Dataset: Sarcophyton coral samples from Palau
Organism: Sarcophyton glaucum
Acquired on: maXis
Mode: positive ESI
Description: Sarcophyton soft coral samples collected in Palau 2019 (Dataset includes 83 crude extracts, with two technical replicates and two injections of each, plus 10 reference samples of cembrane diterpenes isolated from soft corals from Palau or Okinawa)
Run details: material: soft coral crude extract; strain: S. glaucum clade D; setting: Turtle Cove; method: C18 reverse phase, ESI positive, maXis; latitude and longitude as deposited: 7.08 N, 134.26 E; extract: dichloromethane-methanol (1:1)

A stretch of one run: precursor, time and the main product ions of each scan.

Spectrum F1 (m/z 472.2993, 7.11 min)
{"ms2": [[295.183, 1], [313.198, 1], [315.217, 4], [316.221, 1], [367.189, 1], [375.243, 3], [412.276, 67], [413.280, 18], [414.280, 2], [472.299, 100]]}

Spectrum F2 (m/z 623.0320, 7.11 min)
{"ms2": [[289.931, 6], [331.944, 8], [351.950, 6], [367.185, 4], [373.958, 4], [393.964, 14], [413.969, 9], [415.966, 11], [455.984, 11], [457.978, 4], [475.990, 17], [477.986, 28], [540.004, 82], [541.006, 9], [558.016, 27], [623.032, 100]]}

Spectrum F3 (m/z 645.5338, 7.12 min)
{"ms2": [[97.074, 3], [104.079, 4], [121.077, 3], [126.007, 4], [135.093, 5], [256.250, 4], [262.239, 9], [264.255, 72], [265.258, 16], [280.251, 38], [281.256, 6], [325.203, 4], [327.216, 5], [341.198, 4], [355.178, 6], [367.181, 4], [497.194, 87], [498.198, 35], [499.201, 9], [500.480, 17], [501.482, 6], [502.496, 85], [503.499, 40], [504.503, 9], [518.486, 14], [519.487, 5], [520.506, 100], [521.508, 36], [522.520, 15], [557.216, 5], [559.253, 5], [573.212, 4], [627.521, 4], [642.417, 3], [642.557, 3], [643.423, 10]]}

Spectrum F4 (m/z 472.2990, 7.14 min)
{"ms2": [[163.128, 1], [184.057, 1], [247.231, 1], [251.034, 1], [315.220, 5], [316.222, 2], [359.185, 1], [363.164, 1], [367.186, 1], [369.347, 2], [375.243, 5], [376.253, 1], [412.211, 1], [412.276, 72], [413.279, 21], [414.284, 3], [469.295, 1], [469.437, 1], [472.299, 100]]}

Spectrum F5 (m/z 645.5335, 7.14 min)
{"ms2": [[95.058, 3], [121.076, 6], [126.007, 3], [135.094, 3], [256.250, 3], [262.240, 9], [263.242, 3], [264.254, 56], [265.256, 15], [280.251, 32], [281.255, 4], [325.204, 5], [326.209, 3], [337.170, 4], [341.199, 5], [355.182, 8], [497.192, 100], [498.198, 43], [499.206, 17], [500.216, 4], [500.482, 14], [501.487, 8], [502.495, 74], [503.498, 32], [504.504, 4], [518.492, 13], [519.493, 6], [520.505, 89], [521.511, 26], [522.519, 14], [529.219, 3], [557.218, 4], [559.259, 6], [573.210, 3], [627.527, 3], [643.430, 6]]}

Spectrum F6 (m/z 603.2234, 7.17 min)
{"ms2": [[444.223, 3], [456.228, 1], [470.214, 2], [471.214, 3], [472.225, 3], [482.206, 6], [483.212, 7], [484.187, 5], [485.192, 3], [488.215, 4], [497.193, 5], [498.202, 57], [499.208, 67], [500.213, 25], [501.217, 5], [515.244, 2], [516.214, 4], [517.218, 2], [520.209, 8], [521.211, 4], [525.190, 6], [526.195, 9], [527.205, 77], [528.208, 30], [529.191, 13], [530.183, 4], [541.222, 2], [543.201, 11], [544.207, 13], [545.212, 7], [547.232, 2], [548.206, 4], [549.208, 2], [559.229, 2], [585.212, 2], [603.223, 100]]}

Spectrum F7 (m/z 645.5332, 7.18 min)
{"ms2": [[81.039, 4], [83.056, 4], [93.043, 3], [95.058, 3], [97.073, 3], [109.075, 3], [121.076, 5], [126.007, 4], [247.229, 4], [262.241, 11], [264.254, 72], [265.257, 19], [280.252, 36], [281.254, 6], [282.264, 4], [325.205, 7], [337.169, 7], [341.201, 6], [343.187, 4], [355.182, 6], [497.194, 6], [498.194, 7], [499.211, 3], [500.477, 14], [501.480, 5], [502.495, 100], [503.497, 37], [504.503, 8], [518.489, 15], [519.498, 7], [520.507, 87], [521.509, 34], [522.521, 18], [523.528, 6], [627.515, 5], [643.430, 5]]}

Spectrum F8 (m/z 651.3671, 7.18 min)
{"ms2": [[109.073, 1], [119.060, 2], [133.079, 2], [145.077, 1], [179.086, 1], [189.144, 1], [191.089, 1], [209.120, 1], [227.122, 1], [315.188, 1], [316.180, 1], [318.292, 1], [325.206, 2], [328.154, 2], [337.168, 100], [338.170, 21], [339.179, 4], [343.192, 1], [347.176, 2], [349.204, 3], [355.182, 2], [356.182, 2], [427.210, 1], [499.212, 1], [522.527, 1], [523.519, 3], [575.320, 2], [576.318, 1], [635.335, 2], [649.451, 2], [651.366, 10]]}

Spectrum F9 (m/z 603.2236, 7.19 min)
{"ms2": [[444.223, 2], [455.219, 2], [471.213, 5], [472.221, 4], [482.205, 6], [483.211, 10], [484.186, 6], [485.192, 4], [488.216, 5], [489.223, 2], [497.196, 6], [498.203, 60], [499.209, 73], [500.213, 26], [501.220, 7], [502.223, 2], [512.183, 3], [516.214, 5], [517.212, 2], [520.209, 9], [521.211, 3], [525.189, 5], [526.197, 11], [527.205, 81], [528.208, 29], [529.193, 11], [530.190, 5], [541.220, 2], [543.201, 10], [544.208, 14], [545.214, 5], [546.219, 2], [548.205, 4], [559.235, 2], [575.229, 2], [603.223, 100]]}

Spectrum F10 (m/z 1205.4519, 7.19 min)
{"ms2": [[499.211, 1], [527.206, 3], [603.224, 100], [604.227, 41], [605.233, 14], [606.240, 3]]}

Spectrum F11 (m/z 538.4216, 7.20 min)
{"ms2": [[86.067, 11], [91.027, 1], [98.957, 1], [104.080, 100], [105.083, 5], [124.975, 18], [166.044, 2], [181.004, 1], [184.054, 71], [185.057, 5], [240.083, 2], [343.188, 3], [493.367, 2], [518.416, 3], [520.402, 1], [538.420, 72]]}

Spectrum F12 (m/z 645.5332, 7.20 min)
{"ms2": [[95.057, 1], [107.058, 1], [121.077, 1], [135.093, 3], [256.247, 3], [262.240, 5], [264.254, 33], [265.257, 6], [280.251, 13], [281.252, 2], [325.202, 2], [327.211, 2], [339.185, 1], [341.198, 2], [343.185, 100], [344.189, 20], [345.190, 2], [355.179, 4], [361.197, 40], [362.200, 7], [497.193, 1], [498.195, 1], [500.478, 8], [501.478, 2], [502.494, 39], [503.497, 13], [504.506, 2], [518.488, 7], [519.496, 2], [520.505, 41], [521.509, 15], [522.522, 8], [523.528, 3], [627.522, 2], [642.559, 1], [643.429, 5]]}

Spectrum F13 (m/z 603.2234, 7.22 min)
{"ms2": [[444.226, 3], [471.214, 5], [472.221, 4], [473.223, 3], [482.205, 7], [483.212, 8], [484.188, 8], [485.188, 3], [485.226, 3], [488.219, 5], [489.223, 3], [497.195, 7], [498.202, 66], [499.208, 73], [500.215, 41], [501.222, 26], [502.227, 7], [516.213, 6], [520.206, 9], [521.210, 4], [522.223, 3], [525.190, 6], [526.197, 10], [527.205, 81], [528.209, 34], [529.217, 30], [530.219, 7], [531.204, 5], [543.201, 14], [544.208, 15], [545.214, 7], [546.223, 5], [548.204, 4], [549.203, 3], [559.232, 3], [603.223, 100]]}

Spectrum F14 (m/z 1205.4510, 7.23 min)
{"ms2": [[498.203, 1], [499.211, 1], [527.203, 4], [528.201, 1], [603.223, 100], [604.226, 41], [605.238, 32], [606.240, 9], [607.248, 2], [653.344, 1]]}

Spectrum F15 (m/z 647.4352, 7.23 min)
{"ms2": [[109.074, 3], [121.075, 4], [159.096, 3], [163.090, 2], [184.053, 4], [209.114, 2], [256.247, 3], [264.255, 52], [265.257, 13], [280.251, 23], [281.255, 3], [337.167, 3], [339.184, 2], [341.201, 3], [343.185, 100], [344.190, 19], [345.188, 3], [355.179, 4], [361.197, 37], [362.201, 6], [501.481, 3], [502.495, 66], [503.500, 24], [504.494, 6], [519.495, 4], [520.505, 63], [521.510, 25], [522.518, 13], [523.521, 5], [553.332, 4], [554.329, 3], [575.306, 3], [627.524, 3], [644.436, 3], [645.415, 3], [647.431, 4]]}

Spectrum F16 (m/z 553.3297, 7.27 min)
{"ms2": [[105.043, 25], [119.059, 30], [121.040, 19], [121.076, 34], [131.061, 18], [133.077, 49], [143.063, 32], [145.079, 32], [155.064, 20], [157.080, 41], [158.084, 18], [159.096, 21], [169.081, 38], [171.096, 55], [173.112, 32], [181.081, 38], [182.089, 25], [183.096, 36], [193.082, 22], [194.091, 19], [195.098, 33], [196.106, 61], [197.112, 34], [198.120, 20], [208.105, 27], [209.114, 43], [211.131, 100], [212.137, 27], [221.116, 28], [223.131, 26], [225.147, 35], [235.133, 26], [237.147, 20], [263.128, 32], [319.195, 45], [553.329, 57]]}

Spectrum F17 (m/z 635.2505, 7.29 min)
{"ms2": [[119.060, 3], [145.078, 2], [159.094, 2], [169.081, 2], [171.095, 3], [184.050, 2], [315.179, 3], [316.186, 2], [323.189, 3], [324.194, 3], [325.206, 3], [337.174, 4], [338.177, 6], [339.181, 4], [355.174, 4], [472.222, 3], [498.205, 2], [503.242, 6], [516.214, 10], [517.218, 7], [520.218, 2], [543.206, 4], [544.209, 65], [545.213, 28], [546.214, 8], [548.205, 36], [549.204, 11], [550.208, 3], [557.220, 4], [575.231, 8], [576.238, 9], [577.244, 3], [579.342, 6], [633.220, 2], [633.453, 2], [635.250, 100]]}

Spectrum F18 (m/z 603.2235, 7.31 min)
{"ms2": [[119.061, 6], [185.112, 3], [337.163, 3], [337.195, 3], [444.223, 5], [471.212, 4], [472.222, 5], [482.200, 7], [483.212, 9], [484.181, 8], [484.220, 5], [485.194, 4], [497.199, 4], [498.201, 57], [499.207, 63], [500.214, 30], [501.219, 9], [512.180, 3], [516.216, 4], [520.214, 7], [525.187, 6], [526.195, 13], [527.205, 68], [528.209, 25], [529.212, 17], [530.187, 7], [543.203, 7], [544.210, 20], [545.219, 5], [546.225, 4], [548.205, 4], [549.204, 3], [600.407, 4], [600.482, 3], [601.414, 4], [603.225, 100]]}

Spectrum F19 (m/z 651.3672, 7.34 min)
{"ms2": [[109.076, 2], [117.044, 2], [121.078, 2], [133.080, 3], [135.093, 2], [147.056, 2], [151.088, 3], [159.098, 4], [173.116, 6], [184.053, 4], [201.145, 2], [215.122, 3], [313.166, 2], [315.180, 4], [325.203, 3], [337.168, 100], [338.171, 21], [339.183, 5], [339.245, 2], [347.174, 2], [353.156, 2], [355.185, 3], [522.520, 7], [523.528, 14], [557.298, 2], [559.244, 2], [575.309, 6], [576.310, 2], [593.320, 3], [635.327, 5], [648.390, 4], [648.449, 2], [649.270, 2], [649.379, 4], [649.430, 3], [649.478, 4]]}

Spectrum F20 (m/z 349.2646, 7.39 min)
{"ms2": [[91.026, 4], [105.044, 5], [107.058, 4], [109.038, 12], [109.074, 5], [111.051, 3], [117.047, 3], [119.060, 8], [121.074, 14], [123.056, 100], [123.093, 4], [124.058, 5], [133.074, 3], [135.056, 9], [135.090, 4], [137.075, 3], [147.094, 3], [149.075, 7], [149.111, 5], [151.088, 3], [153.069, 3], [161.112, 5], [171.096, 4], [177.107, 6], [179.049, 4], [179.124, 20], [199.085, 3], [209.122, 3], [275.190, 4], [289.244, 4], [293.199, 71], [294.204, 10], [307.216, 7], [307.253, 5], [331.253, 6], [349.265, 73]]}

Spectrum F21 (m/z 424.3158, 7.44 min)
{"ms2": [[109.023, 1], [136.050, 5], [137.056, 1], [150.066, 4], [151.072, 1], [164.081, 1], [178.102, 3], [206.134, 2], [220.151, 3], [221.156, 1], [248.183, 1], [290.233, 1], [346.300, 1], [360.316, 13], [361.319, 3], [362.323, 1], [367.178, 1], [409.290, 2], [410.302, 1], [424.316, 100]]}

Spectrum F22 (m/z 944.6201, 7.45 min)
{"ms2": [[104.082, 3], [184.054, 5], [313.261, 7], [325.199, 3], [343.254, 12], [388.316, 18], [389.320, 6], [406.321, 7], [417.297, 3], [424.316, 12], [447.278, 7], [469.266, 3], [480.362, 7], [481.369, 3], [499.362, 15], [500.365, 4], [501.366, 3], [517.274, 12], [518.277, 6], [553.259, 4], [582.546, 3], [603.461, 11], [604.457, 3], [673.543, 26], [674.543, 19], [706.385, 3], [718.601, 100], [719.605, 60], [720.614, 18], [899.561, 9], [900.561, 5], [901.569, 4], [941.573, 6], [942.593, 6], [942.655, 6], [944.624, 18]]}

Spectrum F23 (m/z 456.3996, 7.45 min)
{"ms2": [[71.053, 1], [81.040, 1], [84.052, 1], [84.999, 63], [85.071, 2], [86.003, 5], [95.054, 1], [109.075, 1], [123.094, 1], [129.051, 1], [137.108, 1], [144.079, 9], [145.083, 1], [184.053, 1], [239.141, 1], [277.274, 1], [295.289, 4], [313.304, 2], [392.805, 4], [393.314, 1], [397.325, 17], [398.329, 4], [440.285, 1], [454.294, 2], [456.400, 100]]}

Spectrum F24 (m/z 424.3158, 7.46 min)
{"ms2": [[109.023, 1], [122.032, 1], [136.049, 7], [137.055, 1], [150.067, 5], [178.100, 2], [206.134, 2], [220.150, 4], [248.183, 1], [276.217, 1], [290.234, 1], [346.298, 1], [360.315, 14], [361.318, 3], [409.292, 3], [410.294, 1], [422.302, 1], [424.316, 100]]}

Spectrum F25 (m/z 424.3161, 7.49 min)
{"ms2": [[109.023, 2], [136.049, 8], [137.057, 1], [150.067, 5], [151.070, 1], [169.052, 1], [178.101, 3], [179.105, 1], [206.133, 2], [207.139, 1], [220.150, 4], [221.156, 1], [248.185, 1], [276.215, 1], [290.234, 1], [346.299, 2], [358.298, 1], [360.314, 14], [361.318, 4], [362.324, 1], [409.293, 3], [410.291, 1], [422.299, 2], [424.316, 100]]}

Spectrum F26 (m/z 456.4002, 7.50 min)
{"ms2": [[84.999, 74], [85.071, 1], [86.002, 4], [95.058, 1], [109.075, 1], [123.093, 1], [144.079, 10], [145.083, 1], [295.288, 3], [296.292, 1], [313.298, 1], [392.802, 1], [397.324, 17], [398.328, 5], [456.399, 100]]}

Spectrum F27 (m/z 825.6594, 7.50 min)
{"ms2": [[184.054, 15], [185.057, 1], [360.318, 2], [422.299, 3], [424.316, 100], [425.320, 30], [426.321, 9], [427.202, 2], [427.320, 1], [499.357, 6], [566.546, 3], [567.553, 1], [822.567, 1]]}

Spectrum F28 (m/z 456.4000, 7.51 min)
{"ms2": [[83.056, 1], [84.999, 94], [86.002, 3], [109.075, 1], [129.054, 1], [144.079, 14], [145.080, 1], [295.284, 2], [296.292, 1], [313.298, 2], [397.324, 17], [398.328, 6], [456.400, 100]]}

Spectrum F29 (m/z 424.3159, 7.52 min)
{"ms2": [[95.056, 1], [105.043, 1], [109.023, 1], [123.054, 1], [133.077, 1], [135.096, 1], [136.051, 5], [137.057, 1], [145.078, 1], [150.065, 5], [155.066, 1], [157.077, 1], [171.098, 1], [178.101, 3], [206.136, 2], [207.136, 1], [210.137, 1], [211.130, 1], [220.151, 4], [220.920, 1], [221.155, 1], [235.176, 1], [245.097, 1], [276.216, 2], [277.224, 1], [290.236, 1], [295.195, 1], [339.108, 1], [346.301, 2], [360.315, 15], [361.315, 3], [367.178, 2], [407.326, 1], [409.293, 4], [422.305, 1], [424.316, 100]]}

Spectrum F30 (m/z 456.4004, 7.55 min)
{"ms2": [[84.999, 74], [85.073, 2], [86.004, 3], [123.056, 1], [129.057, 1], [140.048, 1], [144.079, 13], [145.081, 2], [163.125, 1], [165.070, 3], [184.052, 1], [189.085, 2], [193.029, 1], [264.256, 2], [295.288, 7], [313.295, 1], [341.249, 1], [359.142, 1], [397.325, 18], [398.325, 5], [425.231, 1], [453.326, 1], [454.291, 1], [454.333, 2], [456.400, 100]]}

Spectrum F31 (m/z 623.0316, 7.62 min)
{"ms2": [[274.919, 4], [289.931, 6], [290.914, 4], [291.927, 4], [331.944, 12], [333.937, 4], [349.955, 4], [351.951, 9], [353.947, 4], [393.964, 23], [395.959, 5], [413.970, 15], [415.967, 12], [455.981, 18], [457.980, 8], [475.989, 19], [477.985, 36], [540.004, 95], [541.005, 10], [558.015, 27], [563.348, 6], [621.391, 13], [623.031, 100]]}

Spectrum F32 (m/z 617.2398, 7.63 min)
{"ms2": [[175.089, 9], [287.935, 9], [291.928, 7], [300.155, 10], [317.165, 7], [329.949, 6], [331.943, 10], [339.184, 11], [351.951, 8], [373.954, 6], [393.963, 25], [413.968, 17], [415.966, 15], [455.985, 26], [457.982, 7], [471.215, 6], [475.988, 29], [477.984, 39], [498.202, 29], [499.208, 31], [500.215, 19], [501.228, 11], [502.226, 6], [525.188, 6], [529.186, 8], [540.006, 100], [543.201, 73], [544.204, 33], [545.211, 34], [546.222, 16], [558.016, 34], [558.228, 16], [559.224, 7], [560.246, 7], [563.346, 13], [617.240, 97]]}

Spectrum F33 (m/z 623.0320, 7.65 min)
{"ms2": [[289.930, 4], [331.944, 8], [351.951, 5], [393.963, 16], [413.969, 7], [415.967, 10], [455.981, 16], [457.978, 5], [475.989, 18], [477.986, 29], [540.004, 80], [541.005, 10], [558.014, 27], [563.348, 4], [621.392, 9], [623.031, 100]]}

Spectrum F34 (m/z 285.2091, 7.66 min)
{"ms2": [[81.040, 53], [91.025, 38], [95.057, 40], [105.043, 87], [107.059, 62], [109.074, 35], [119.060, 91], [121.076, 71], [131.061, 46], [133.077, 60], [135.093, 38], [143.061, 65], [145.078, 100], [146.083, 28], [147.094, 56], [149.109, 36], [155.063, 31], [157.081, 74], [159.094, 82], [161.112, 34], [163.091, 24], [169.081, 43], [171.095, 68], [172.103, 25], [173.113, 43], [175.091, 56], [183.097, 54], [185.113, 48], [197.115, 43], [199.129, 30], [211.132, 39], [225.145, 35], [227.164, 64], [229.141, 22], [267.197, 73], [285.209, 39]]}

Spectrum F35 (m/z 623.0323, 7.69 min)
{"ms2": [[289.931, 5], [331.944, 9], [351.951, 6], [393.964, 17], [413.971, 10], [415.965, 11], [455.981, 13], [457.978, 5], [475.990, 15], [477.984, 28], [540.004, 73], [541.007, 11], [558.015, 27], [563.348, 4], [621.391, 7], [623.032, 100]]}

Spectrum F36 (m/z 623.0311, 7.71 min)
{"ms2": [[125.967, 4], [269.924, 4], [289.932, 6], [331.945, 8], [351.951, 5], [393.963, 15], [413.971, 11], [415.964, 11], [455.982, 18], [457.978, 4], [475.989, 18], [477.984, 26], [540.004, 82], [541.006, 9], [558.015, 26], [621.388, 5], [623.031, 100]]}

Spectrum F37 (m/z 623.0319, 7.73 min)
{"ms2": [[269.923, 4], [289.932, 4], [331.943, 9], [351.949, 5], [393.962, 14], [413.971, 12], [415.967, 11], [455.982, 15], [457.977, 4], [475.989, 17], [477.983, 30], [478.981, 4], [540.004, 77], [541.007, 10], [558.016, 24], [623.031, 100]]}

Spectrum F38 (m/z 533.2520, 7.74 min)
{"ms2": [[251.138, 1], [262.236, 1], [315.151, 1], [421.238, 1], [456.225, 3], [459.244, 1], [461.258, 1], [471.174, 2], [471.248, 2], [472.240, 1], [473.244, 1], [475.204, 1], [476.219, 1], [476.257, 1], [481.258, 2], [485.181, 1], [486.198, 2], [487.239, 2], [489.259, 3], [499.212, 1], [500.216, 8], [501.222, 4], [504.211, 1], [505.258, 10], [506.257, 2], [507.265, 1], [515.241, 100], [515.334, 1], [516.244, 38], [517.250, 4], [518.227, 3], [519.228, 1], [519.379, 1], [531.369, 2], [533.252, 83]]}

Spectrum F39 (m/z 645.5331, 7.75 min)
{"ms2": [[81.041, 3], [93.042, 3], [107.059, 3], [121.075, 4], [135.091, 5], [147.094, 3], [159.097, 3], [247.227, 3], [256.249, 5], [262.239, 14], [264.254, 64], [265.255, 12], [280.250, 41], [281.256, 5], [325.203, 6], [326.206, 5], [327.217, 4], [339.188, 4], [341.200, 6], [357.199, 4], [451.247, 4], [500.481, 22], [501.483, 7], [502.495, 83], [503.498, 33], [504.501, 6], [518.489, 25], [519.495, 11], [520.505, 100], [521.511, 37], [522.522, 80], [523.527, 29], [524.522, 4], [627.520, 3], [642.413, 6], [643.430, 17]]}

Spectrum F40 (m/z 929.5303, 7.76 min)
{"ms2": [[104.081, 1], [184.055, 2], [300.277, 1], [347.089, 1], [368.043, 1], [451.248, 1], [517.272, 1], [566.548, 3], [653.313, 6], [654.317, 2], [667.603, 1], [679.331, 3], [680.331, 2], [681.339, 1], [767.479, 1], [768.487, 1], [790.568, 1], [926.716, 1], [927.521, 1], [927.570, 1], [927.706, 1], [929.530, 100]]}
